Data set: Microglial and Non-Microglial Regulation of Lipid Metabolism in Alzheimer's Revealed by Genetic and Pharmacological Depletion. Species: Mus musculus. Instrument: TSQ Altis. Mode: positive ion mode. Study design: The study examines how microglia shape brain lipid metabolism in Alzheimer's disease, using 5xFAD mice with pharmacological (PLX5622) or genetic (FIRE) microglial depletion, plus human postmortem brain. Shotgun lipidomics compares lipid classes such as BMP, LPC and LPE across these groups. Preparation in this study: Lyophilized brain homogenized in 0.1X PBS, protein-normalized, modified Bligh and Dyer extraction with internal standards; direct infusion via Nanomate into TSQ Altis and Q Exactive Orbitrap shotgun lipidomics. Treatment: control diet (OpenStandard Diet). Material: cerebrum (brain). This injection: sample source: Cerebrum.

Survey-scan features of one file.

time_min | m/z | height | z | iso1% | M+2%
0.03 | 625.4 | 8.4e5 | - | - | -
0.03 | 650.4 | 5.5e5 | - | - | -
0.05 | 651.5 | 8.2e5 | - | - | -
0.05 | 918.7 | 5.4e5 | - | - | -
0.07 | 536.4 | 1.9e5 | - | - | -
0.12 | 974.8 | 2.3e5 | - | - | -
0.12 | 568.4 | 2.1e5 | - | - | -
0.13 | 732.1 | 4.7e5 | - | - | -
0.13 | 895.0 | 2.3e5 | - | - | -
0.15 | 656.8 | 2.0e5 | - | - | -
0.17 | 964.7 | 2.1e5 | - | - | -
0.18 | 625.7 | 2.1e5 | - | - | -
0.20 | 671.5 | 3.1e5 | - | - | -
0.20 | 535.7 | 2.1e5 | - | - | -
0.22 | 595.4 | 1.1e6 | - | - | -
0.22 | 706.5 | 3.2e5 | - | - | -
0.22 | 544.1 | 2.7e5 | - | - | -
0.22 | 924.1 | 2.6e5 | - | - | -
0.22 | 940.0 | 2.5e5 | - | - | -
0.22 | 852.3 | 2.4e5 | - | - | -
0.22 | 920.3 | 2.2e5 | - | - | -
0.22 | 891.4 | 2.1e5 | - | - | -
0.23 | 992.2 | 3.6e5 | - | - | -
0.23 | 869.9 | 2.8e5 | - | - | -
0.23 | 970.9 | 2.7e5 | - | - | -
0.23 | 521.0 | 2.6e5 | - | - | -
0.23 | 894.0 | 2.6e5 | - | - | -
0.23 | 944.4 | 2.2e5 | - | - | -
0.23 | 880.0 | 2.2e5 | - | - | -
0.23 | 980.8 | 1.9e5 | - | - | -
0.25 | 858.3 | 2.5e5 | - | - | -
0.25 | 721.9 | 2.5e5 | - | - | -
0.25 | 965.9 | 2.1e5 | - | - | -
0.27 | 673.9 | 2.9e5 | - | - | -
0.28 | 859.1 | 2.5e5 | - | - | -
0.28 | 596.7 | 2.2e5 | - | - | -
0.30 | 661.7 | 2.7e5 | - | - | -
0.32 | 726.5 | 8.3e5 | 1 | 72 | -
0.32 | 967.7 | 4.3e5 | - | - | -
0.32 | 855.8 | 3.6e5 | 1 | 74 | -
0.32 | 935.0 | 2.4e5 | - | - | -
0.32 | 611.0 | 2.4e5 | - | - | -
0.32 | 869.0 | 2.3e5 | - | - | -
0.33 | 920.7 | 4.2e5 | - | - | -
0.35 | 632.5 | 1.1e6 | - | - | -
0.35 | 716.6 | 8.7e5 | - | - | -
0.35 | 910.3 | 2.5e5 | - | - | -
0.37 | 878.9 | 3.7e5 | - | - | -
0.37 | 970.5 | 3.0e5 | 1 | 78 | -
0.37 | 940.8 | 2.6e5 | - | - | -
0.37 | 980.5 | 2.6e5 | - | - | -
0.37 | 987.5 | 2.3e5 | - | - | -
0.37 | 902.4 | 2.2e5 | 1 | 88 | -
0.37 | 651.7 | 2.1e5 | - | - | -
0.37 | 909.3 | 2.0e5 | - | - | -
0.37 | 656.9 | 1.8e5 | - | - | -
0.38 | 643.5 | 4.8e5 | - | - | -
0.38 | 904.7 | 3.9e5 | 1 | 70 | -
0.38 | 974.4 | 3.1e5 | 1 | 82 | -
0.38 | 883.4 | 2.5e5 | - | - | -
0.38 | 978.2 | 2.3e5 | - | - | -
0.38 | 875.3 | 2.1e5 | - | - | -
0.38 | 625.0 | 2.1e5 | - | - | -
0.38 | 651.1 | 2.0e5 | - | - | -
0.40 | 552.3 | 4.8e5 | - | - | -
0.40 | 892.7 | 3.5e5 | - | - | -
0.40 | 978.8 | 3.2e5 | - | - | -
0.40 | 960.6 | 2.8e5 | 1 | 80 | -
0.40 | 982.0 | 2.7e5 | - | - | -
0.40 | 554.4 | 2.4e5 | - | - | -
0.40 | 705.8 | 2.3e5 | - | - | -
0.40 | 541.3 | 2.0e5 | - | - | -
0.40 | 608.3 | 2.0e5 | - | - | -
0.40 | 578.4 | 1.7e5 | - | - | -
0.42 | 884.6 | 5.6e5 | - | - | -
0.42 | 868.0 | 2.6e5 | - | - | -
0.42 | 951.7 | 2.4e5 | - | - | -
0.42 | 948.1 | 2.3e5 | 1 | 86 | -
0.42 | 890.4 | 2.2e5 | - | - | -
0.42 | 607.1 | 1.8e5 | - | - | -
0.43 | 898.1 | 4.1e5 | - | - | -
0.43 | 994.4 | 2.4e5 | - | - | -
0.43 | 628.7 | 2.3e5 | - | - | -
0.43 | 861.8 | 2.2e5 | - | - | -
0.43 | 927.2 | 2.2e5 | - | - | -
0.43 | 950.0 | 2.1e5 | - | - | -
0.43 | 664.5 | 1.8e5 | - | - | -
0.43 | 543.0 | 1.8e5 | - | - | -
0.45 | 826.6 | 7.2e5 | - | - | -
0.45 | 917.1 | 3.4e5 | - | - | -
0.45 | 998.3 | 2.8e5 | - | - | -
0.45 | 887.0 | 2.6e5 | - | - | -
0.45 | 872.0 | 2.6e5 | - | - | -
0.45 | 919.6 | 2.5e5 | - | - | -
0.45 | 897.2 | 2.4e5 | - | - | -
0.45 | 938.0 | 2.3e5 | - | - | -
0.45 | 956.0 | 2.2e5 | - | - | -
0.45 | 916.2 | 2.1e5 | - | - | -
0.45 | 626.1 | 2.0e5 | - | - | -
0.45 | 636.8 | 2.0e5 | - | - | -
